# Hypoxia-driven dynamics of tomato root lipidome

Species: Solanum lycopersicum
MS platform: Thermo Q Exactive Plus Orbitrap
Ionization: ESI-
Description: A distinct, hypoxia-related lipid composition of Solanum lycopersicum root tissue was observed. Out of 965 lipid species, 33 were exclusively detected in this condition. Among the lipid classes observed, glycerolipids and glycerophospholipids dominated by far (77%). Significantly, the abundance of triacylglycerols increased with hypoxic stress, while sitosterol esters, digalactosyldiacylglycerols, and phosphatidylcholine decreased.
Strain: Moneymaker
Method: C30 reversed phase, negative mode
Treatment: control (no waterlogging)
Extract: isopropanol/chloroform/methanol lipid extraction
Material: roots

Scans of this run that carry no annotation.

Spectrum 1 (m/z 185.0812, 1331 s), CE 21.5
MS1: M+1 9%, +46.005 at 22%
MZ:60.901 rel:5, MZ:69.054 rel:6, MZ:100.133 rel:5, MZ:112.895 rel:6, MZ:113.096 rel:7, MZ:123.080 rel:18, MZ:125.096 rel:33, MZ:138.890 rel:9, MZ:140.899 rel:33, MZ:141.055 rel:6, MZ:141.091 rel:100, MZ:156.894 rel:41, MZ:185.081 rel:61

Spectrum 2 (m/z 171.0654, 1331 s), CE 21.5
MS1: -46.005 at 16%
MZ:53.003 rel:6, MZ:59.012 rel:5, MZ:60.915 rel:6, MZ:65.881 rel:6, MZ:83.049 rel:9, MZ:109.065 rel:9, MZ:111.080 rel:11, MZ:114.009 rel:6, MZ:127.075 rel:100, MZ:127.111 rel:11, MZ:159.984 rel:5, MZ:171.065 rel:39

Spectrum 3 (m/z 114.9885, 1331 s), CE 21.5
MZ:68.994 rel:40, MZ:97.930 rel:14, MZ:99.924 rel:100, MZ:108.944 rel:3, MZ:114.989 rel:7

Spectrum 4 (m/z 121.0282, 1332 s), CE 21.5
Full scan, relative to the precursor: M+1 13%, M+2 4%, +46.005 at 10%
MZ:69.956 rel:2, MZ:70.184 rel:23, MZ:72.333 rel:2, MZ:94.028 rel:6, MZ:97.263 rel:2, MZ:121.028 rel:100

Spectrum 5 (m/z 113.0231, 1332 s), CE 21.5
MZ:68.994 rel:100

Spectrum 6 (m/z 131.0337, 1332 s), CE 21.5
MZ:85.064 rel:36, MZ:87.044 rel:88, MZ:99.924 rel:32, MZ:113.925 rel:100, MZ:131.034 rel:32

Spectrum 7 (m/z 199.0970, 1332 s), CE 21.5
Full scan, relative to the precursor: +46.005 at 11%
MZ:110.942 rel:34, MZ:127.112 rel:10, MZ:155.107 rel:67, MZ:156.893 rel:51, MZ:166.889 rel:20, MZ:199.097 rel:100

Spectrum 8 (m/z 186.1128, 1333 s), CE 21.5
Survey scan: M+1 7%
MZ:56.963 rel:2, MZ:125.096 rel:67, MZ:127.888 rel:2, MZ:141.904 rel:3, MZ:142.094 rel:2, MZ:142.897 rel:5, MZ:158.892 rel:8, MZ:186.113 rel:100

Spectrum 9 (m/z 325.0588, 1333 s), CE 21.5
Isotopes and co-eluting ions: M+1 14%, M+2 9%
MZ:53.031 rel:1, MZ:65.983 rel:1, MZ:146.176 rel:1, MZ:157.918 rel:1, MZ:160.923 rel:1, MZ:162.025 rel:30, MZ:163.032 rel:16, MZ:293.086 rel:1, MZ:325.059 rel:100

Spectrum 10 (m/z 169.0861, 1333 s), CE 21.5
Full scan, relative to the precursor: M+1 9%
MZ:69.996 rel:3, MZ:71.049 rel:11, MZ:97.064 rel:10, MZ:123.081 rel:5, MZ:125.060 rel:12, MZ:125.096 rel:100, MZ:136.931 rel:3, MZ:169.086 rel:45

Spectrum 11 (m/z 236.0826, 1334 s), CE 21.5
MZ:50.027 rel:6, MZ:69.912 rel:82, MZ:91.930 rel:27, MZ:103.919 rel:16, MZ:126.998 rel:7, MZ:135.993 rel:8, MZ:145.930 rel:11, MZ:174.009 rel:24, MZ:176.025 rel:76, MZ:178.040 rel:100, MZ:192.102 rel:8, MZ:203.941 rel:18, MZ:204.940 rel:12, MZ:236.083 rel:17

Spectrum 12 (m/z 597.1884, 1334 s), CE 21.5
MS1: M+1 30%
MZ:100.932 rel:20, MZ:112.984 rel:15, MZ:115.919 rel:51, MZ:148.119 rel:5, MZ:148.969 rel:6, MZ:158.974 rel:100, MZ:350.091 rel:6, MZ:578.423 rel:7

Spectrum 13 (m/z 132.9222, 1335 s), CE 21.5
MZ:100.932 rel:7, MZ:115.919 rel:100, MZ:116.920 rel:5, MZ:132.922 rel:21

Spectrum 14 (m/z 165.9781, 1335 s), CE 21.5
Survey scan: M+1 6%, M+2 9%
MZ:57.975 rel:1, MZ:134.006 rel:1, MZ:165.978 rel:100

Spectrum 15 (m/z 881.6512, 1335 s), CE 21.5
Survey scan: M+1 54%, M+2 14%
MZ:219.238 rel:100, MZ:378.255 rel:64, MZ:598.398 rel:77, MZ:825.299 rel:81

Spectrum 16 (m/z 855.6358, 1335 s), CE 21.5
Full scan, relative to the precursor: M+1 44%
MZ:96.132 rel:16, MZ:106.003 rel:13, MZ:142.111 rel:16, MZ:279.235 rel:42, MZ:446.454 rel:16, MZ:469.576 rel:15, MZ:717.127 rel:16, MZ:855.629 rel:100

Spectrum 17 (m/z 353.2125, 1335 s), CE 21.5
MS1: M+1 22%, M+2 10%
MZ:71.064 rel:4, MZ:71.069 rel:5, MZ:162.140 rel:2, MZ:245.883 rel:2, MZ:344.874 rel:2, MZ:345.208 rel:2, MZ:353.212 rel:100

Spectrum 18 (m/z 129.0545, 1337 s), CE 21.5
MZ:85.028 rel:100, MZ:88.039 rel:23, MZ:99.924 rel:49, MZ:101.023 rel:34, MZ:129.054 rel:21

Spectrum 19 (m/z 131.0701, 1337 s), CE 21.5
MZ:85.028 rel:7, MZ:85.064 rel:23, MZ:87.044 rel:70, MZ:99.924 rel:36, MZ:113.023 rel:10, MZ:113.925 rel:100, MZ:131.070 rel:43

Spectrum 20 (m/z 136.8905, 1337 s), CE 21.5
MZ:93.033 rel:28, MZ:108.020 rel:2, MZ:113.000 rel:2, MZ:136.891 rel:100

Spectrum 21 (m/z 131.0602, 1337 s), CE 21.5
MZ:85.064 rel:8, MZ:87.044 rel:33, MZ:99.924 rel:22, MZ:113.023 rel:7, MZ:113.925 rel:66, MZ:131.060 rel:100

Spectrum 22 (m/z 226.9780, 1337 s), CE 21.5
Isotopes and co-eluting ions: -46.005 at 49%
MZ:68.994 rel:7, MZ:106.849 rel:5, MZ:112.984 rel:100, MZ:119.159 rel:3, MZ:129.101 rel:4, MZ:158.975 rel:9, MZ:209.118 rel:7

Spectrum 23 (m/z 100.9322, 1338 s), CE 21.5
MZ:69.461 rel:6, MZ:100.932 rel:100

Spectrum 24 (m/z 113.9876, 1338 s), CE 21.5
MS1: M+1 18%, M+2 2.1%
MZ:57.033 rel:2, MZ:59.048 rel:4, MZ:68.994 rel:100, MZ:69.011 rel:52, MZ:69.998 rel:85, MZ:94.112 rel:2, MZ:97.930 rel:20, MZ:113.988 rel:24

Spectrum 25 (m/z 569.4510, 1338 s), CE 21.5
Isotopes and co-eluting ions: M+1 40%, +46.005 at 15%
MZ:70.892 rel:1, MZ:70.896 rel:1, MZ:147.055 rel:3, MZ:162.025 rel:1, MZ:163.033 rel:14, MZ:541.457 rel:6, MZ:569.451 rel:100

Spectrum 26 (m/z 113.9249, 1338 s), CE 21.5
MZ:59.049 rel:3, MZ:68.994 rel:78, MZ:69.998 rel:61, MZ:70.028 rel:2, MZ:97.930 rel:11, MZ:113.925 rel:100

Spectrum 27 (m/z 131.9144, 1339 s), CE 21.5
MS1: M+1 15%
MZ:99.924 rel:7, MZ:100.932 rel:6, MZ:115.919 rel:100

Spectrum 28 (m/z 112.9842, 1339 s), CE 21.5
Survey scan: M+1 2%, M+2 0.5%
MZ:68.994 rel:100, MZ:69.989 rel:2, MZ:112.984 rel:10

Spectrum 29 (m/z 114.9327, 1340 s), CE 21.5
MZ:68.994 rel:22, MZ:97.930 rel:11, MZ:99.924 rel:56, MZ:114.933 rel:100

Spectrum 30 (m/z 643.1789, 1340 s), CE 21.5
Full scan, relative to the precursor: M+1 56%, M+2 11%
MZ:70.912 rel:10, MZ:70.916 rel:5, MZ:100.932 rel:22, MZ:115.919 rel:51, MZ:158.974 rel:100, MZ:170.167 rel:2, MZ:390.076 rel:3

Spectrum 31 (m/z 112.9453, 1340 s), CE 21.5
MZ:68.994 rel:100

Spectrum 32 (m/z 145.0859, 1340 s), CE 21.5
MZ:71.052 rel:6, MZ:83.049 rel:4, MZ:99.080 rel:2, MZ:99.924 rel:5, MZ:100.932 rel:52, MZ:101.059 rel:6, MZ:101.932 rel:6, MZ:115.919 rel:100, MZ:116.919 rel:11, MZ:116.927 rel:5, MZ:145.086 rel:5

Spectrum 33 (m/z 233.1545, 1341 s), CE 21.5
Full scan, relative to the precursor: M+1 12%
MZ:83.049 rel:1, MZ:97.065 rel:1, MZ:99.008 rel:1, MZ:110.062 rel:1, MZ:116.842 rel:1, MZ:159.065 rel:1, MZ:159.892 rel:1, MZ:188.942 rel:2, MZ:200.940 rel:1, MZ:201.939 rel:1, MZ:233.154 rel:100

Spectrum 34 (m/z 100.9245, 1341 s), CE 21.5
MZ:99.924 rel:32, MZ:100.898 rel:1, MZ:100.925 rel:34, MZ:100.932 rel:100, MZ:100.964 rel:1, MZ:101.023 rel:1

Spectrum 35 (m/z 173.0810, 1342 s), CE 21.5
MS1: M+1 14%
MZ:54.996 rel:2, MZ:59.012 rel:4, MZ:62.957 rel:2, MZ:99.924 rel:6, MZ:111.080 rel:61, MZ:112.083 rel:2, MZ:115.919 rel:6, MZ:116.927 rel:7, MZ:127.111 rel:3, MZ:129.054 rel:4, MZ:129.091 rel:5, MZ:129.878 rel:6, MZ:155.071 rel:2, MZ:173.081 rel:100

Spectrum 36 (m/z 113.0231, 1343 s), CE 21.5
MZ:68.994 rel:100

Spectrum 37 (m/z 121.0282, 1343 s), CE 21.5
MZ:76.054 rel:2, MZ:94.028 rel:6, MZ:106.874 rel:2, MZ:121.028 rel:100

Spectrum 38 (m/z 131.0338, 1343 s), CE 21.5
MZ:85.064 rel:23, MZ:87.044 rel:49, MZ:98.938 rel:13, MZ:99.924 rel:34, MZ:113.925 rel:100, MZ:131.034 rel:37

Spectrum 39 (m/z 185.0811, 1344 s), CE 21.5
MZ:79.981 rel:4, MZ:120.021 rel:4, MZ:123.080 rel:9, MZ:125.096 rel:15, MZ:139.889 rel:5, MZ:140.899 rel:66, MZ:141.091 rel:60, MZ:156.894 rel:100, MZ:158.872 rel:4, MZ:185.081 rel:40

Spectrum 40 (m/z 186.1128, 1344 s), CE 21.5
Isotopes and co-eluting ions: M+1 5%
MZ:99.924 rel:2, MZ:125.096 rel:61, MZ:127.889 rel:2, MZ:142.095 rel:2, MZ:142.122 rel:2, MZ:142.897 rel:11, MZ:158.892 rel:18, MZ:169.086 rel:3, MZ:186.113 rel:100

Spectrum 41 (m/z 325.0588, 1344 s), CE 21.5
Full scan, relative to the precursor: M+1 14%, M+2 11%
MZ:125.914 rel:1, MZ:162.025 rel:28, MZ:163.033 rel:15, MZ:175.865 rel:1, MZ:325.059 rel:100

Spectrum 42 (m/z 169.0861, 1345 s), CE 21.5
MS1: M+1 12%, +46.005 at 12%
MZ:71.049 rel:9, MZ:83.048 rel:5, MZ:97.064 rel:11, MZ:123.080 rel:5, MZ:125.059 rel:10, MZ:125.096 rel:100, MZ:141.091 rel:5, MZ:169.086 rel:44

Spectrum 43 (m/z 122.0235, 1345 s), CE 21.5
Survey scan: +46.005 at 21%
MZ:51.647 rel:4, MZ:59.222 rel:4, MZ:61.844 rel:4, MZ:70.871 rel:23, MZ:70.875 rel:7, MZ:73.799 rel:4, MZ:81.239 rel:4, MZ:94.028 rel:30, MZ:96.725 rel:4, MZ:122.024 rel:100

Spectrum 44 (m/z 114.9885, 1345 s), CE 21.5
MZ:68.994 rel:26, MZ:97.930 rel:16, MZ:99.924 rel:100, MZ:114.988 rel:3

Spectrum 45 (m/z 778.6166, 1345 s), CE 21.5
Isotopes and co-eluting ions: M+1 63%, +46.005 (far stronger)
MZ:68.994 rel:12, MZ:69.912 rel:13, MZ:112.984 rel:100

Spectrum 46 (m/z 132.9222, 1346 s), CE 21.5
MZ:100.932 rel:7, MZ:115.919 rel:100, MZ:116.920 rel:5, MZ:132.922 rel:20

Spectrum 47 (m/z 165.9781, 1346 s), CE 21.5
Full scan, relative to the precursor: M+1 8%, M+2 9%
MZ:57.974 rel:1, MZ:134.006 rel:1, MZ:165.978 rel:100

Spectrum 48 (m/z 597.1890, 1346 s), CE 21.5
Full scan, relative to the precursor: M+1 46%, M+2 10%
MZ:100.932 rel:18, MZ:112.977 rel:3, MZ:112.984 rel:14, MZ:115.919 rel:45, MZ:157.965 rel:3, MZ:158.974 rel:100, MZ:203.083 rel:3, MZ:288.109 rel:3, MZ:302.901 rel:3, MZ:441.461 rel:2, MZ:589.558 rel:3

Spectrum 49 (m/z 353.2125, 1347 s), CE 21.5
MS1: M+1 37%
MZ:163.926 rel:2, MZ:302.378 rel:2, MZ:353.212 rel:100

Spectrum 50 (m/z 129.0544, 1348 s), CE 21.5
MZ:58.976 rel:17, MZ:85.028 rel:100, MZ:99.924 rel:74, MZ:101.023 rel:47, MZ:129.055 rel:30

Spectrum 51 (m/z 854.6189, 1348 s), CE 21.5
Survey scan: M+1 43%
MZ:100.932 rel:18, MZ:115.919 rel:34, MZ:158.974 rel:100, MZ:854.616 rel:2

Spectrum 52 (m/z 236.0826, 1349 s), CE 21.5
MZ:86.043 rel:7, MZ:91.930 rel:24, MZ:103.919 rel:23, MZ:118.120 rel:9, MZ:123.123 rel:7, MZ:174.009 rel:28, MZ:176.025 rel:78, MZ:178.040 rel:100, MZ:203.941 rel:16, MZ:204.940 rel:17, MZ:236.083 rel:20

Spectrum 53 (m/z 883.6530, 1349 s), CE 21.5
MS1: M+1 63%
MZ:89.114 rel:4, MZ:163.032 rel:6, MZ:191.916 rel:5, MZ:253.092 rel:10, MZ:259.090 rel:5, MZ:279.233 rel:70, MZ:339.285 rel:5, MZ:339.327 rel:100, MZ:379.984 rel:4, MZ:513.319 rel:6, MZ:883.641 rel:14

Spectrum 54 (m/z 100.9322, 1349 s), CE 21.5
MZ:83.929 rel:1, MZ:100.932 rel:100

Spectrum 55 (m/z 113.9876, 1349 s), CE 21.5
MZ:57.033 rel:2, MZ:59.049 rel:3, MZ:68.994 rel:100, MZ:69.998 rel:86, MZ:70.892 rel:11, MZ:97.930 rel:18, MZ:113.988 rel:22

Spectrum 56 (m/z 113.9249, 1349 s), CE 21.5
MZ:57.033 rel:3, MZ:59.049 rel:3, MZ:68.994 rel:80, MZ:69.998 rel:73, MZ:97.930 rel:13, MZ:113.925 rel:100

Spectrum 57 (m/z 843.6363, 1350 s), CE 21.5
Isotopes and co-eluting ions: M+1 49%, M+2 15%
MZ:70.240 rel:27, MZ:70.244 rel:100, MZ:83.644 rel:13, MZ:89.561 rel:14, MZ:97.266 rel:16, MZ:112.263 rel:13, MZ:158.974 rel:29, MZ:172.020 rel:14

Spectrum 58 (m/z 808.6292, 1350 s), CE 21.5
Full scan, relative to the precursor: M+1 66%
MZ:68.994 rel:8, MZ:112.984 rel:100

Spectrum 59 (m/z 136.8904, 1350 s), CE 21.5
MZ:93.033 rel:38, MZ:136.891 rel:100

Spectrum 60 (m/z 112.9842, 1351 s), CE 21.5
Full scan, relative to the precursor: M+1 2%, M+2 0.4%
MZ:68.994 rel:100, MZ:69.990 rel:3, MZ:112.984 rel:10
